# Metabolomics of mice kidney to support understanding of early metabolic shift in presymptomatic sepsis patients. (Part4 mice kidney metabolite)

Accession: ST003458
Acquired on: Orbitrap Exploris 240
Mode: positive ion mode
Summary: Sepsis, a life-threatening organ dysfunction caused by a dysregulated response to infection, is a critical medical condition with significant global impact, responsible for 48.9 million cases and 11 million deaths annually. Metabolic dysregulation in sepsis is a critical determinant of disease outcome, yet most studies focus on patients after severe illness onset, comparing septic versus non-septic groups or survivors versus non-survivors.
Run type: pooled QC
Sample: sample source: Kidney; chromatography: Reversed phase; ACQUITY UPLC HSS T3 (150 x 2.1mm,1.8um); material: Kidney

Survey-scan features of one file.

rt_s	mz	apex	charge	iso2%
413	643.103	3.5e5	-	-
413	642.853	3.4e5	-	-
413	491.268	3.2e5	-	-
413	738.719	3.2e5	-	-
413	571.356	3.0e5	-	-
413	737.840	2.7e5	-	-
413	166.086	2.7e5	-	-
413	766.429	2.6e5	-	-
413	548.328	2.5e5	-	-
413	594.386	2.4e5	-	-
413	571.319	1.5e6	2	-
413	695.370	1.5e6	3	-
413	773.407	8.4e5	3	-
413	373.245	8.1e5	-	-
413	413.276	6.3e5	-	-
413	387.297	6.1e5	-	-
413	109.101	3.4e5	-	-
413	721.060	3.2e5	3	-
413	838.467	2.8e5	-	-
414	267.132	1.6e6	-	-
414	389.219	1.5e6	-	-
414	761.089	1.3e6	3	-
414	200.128	1.2e6	-	-
414	571.068	1.1e6	2	-
414	216.123	9.3e5	-	-
414	709.050	9.1e5	-	-
414	733.188	8.9e5	-	-
414	411.201	8.7e5	-	-
414	732.937	8.1e5	-	-
414	359.229	7.6e5	-	-
414	521.289	7.5e5	-	-
414	847.943	6.2e5	-	-
414	352.166	5.7e5	-	-
414	732.686	5.3e5	-	-
414	678.557	5.3e5	-	-
414	590.965	4.8e5	-	-
414	709.385	4.8e5	-	-
414	597.298	4.7e5	-	-
414	781.432	4.4e5	-	-
414	847.694	4.4e5	2	-
414	364.223	4.3e5	-	-
414	703.391	4.3e5	-	-
414	678.358	4.0e5	-	-
414	679.384	3.3e5	-	-
414	95.085	3.2e5	-	-
414	892.466	2.8e5	2	-
415	581.325	1.1e6	2	-
415	456.282	9.8e5	-	-
415	331.163	8.8e5	-	-
415	756.398	7.4e5	2	-
415	631.003	7.1e5	3	-
415	679.183	5.8e5	-	-
415	332.218	4.7e5	-	-
415	678.982	4.7e5	-	-
415	703.586	3.9e5	-	-
415	842.456	3.4e5	-	-
415	847.441	2.9e5	-	-
415	779.369	2.7e5	-	-
415	878.731	2.5e5	-	-
415	530.355	1.4e6	-	-
415	652.828	1.2e6	2	-
415	696.437	5.4e5	-	-
415	72.081	5.3e5	-	-
415	283.142	4.5e5	-	-
415	703.187	3.5e5	-	-
415	185.165	2.5e5	-	-
416	602.304	2.1e6	2	-
416	619.328	1.7e6	2	-
416	628.367	1.4e6	-	-
416	650.349	1.4e6	1	-
416	686.722	1.4e6	3	-
416	784.753	1.2e6	3	-
416	717.150	6.4e5	-	-
416	578.377	5.5e5	-	-
416	826.100	5.5e5	-	-
416	753.909	5.2e5	-	-
416	407.229	5.1e5	-	-
416	439.253	4.9e5	-	-
416	213.160	4.9e5	-	-
416	656.016	4.7e5	-	-
416	362.211	4.5e5	-	-
416	468.743	4.5e5	-	-
416	425.237	4.4e5	-	-
416	783.963	4.3e5	-	-
416	360.213	4.2e5	-	-
416	716.899	4.1e5	2	-
416	764.398	3.9e5	-	-
416	825.431	3.8e5	-	-
416	754.159	3.6e5	-	-
416	725.411	3.4e5	-	-
416	431.250	3.3e5	-	-
416	583.325	2.8e5	-	-
416	755.090	2.5e5	-	-
417	343.165	1.2e6	-	-
417	537.293	1.1e6	2	-
417	619.577	1.0e6	-	-
417	276.181	1.0e6	-	-
417	639.364	9.8e5	3	-
417	572.330	8.2e5	2	-
417	877.730	7.0e5	-	-
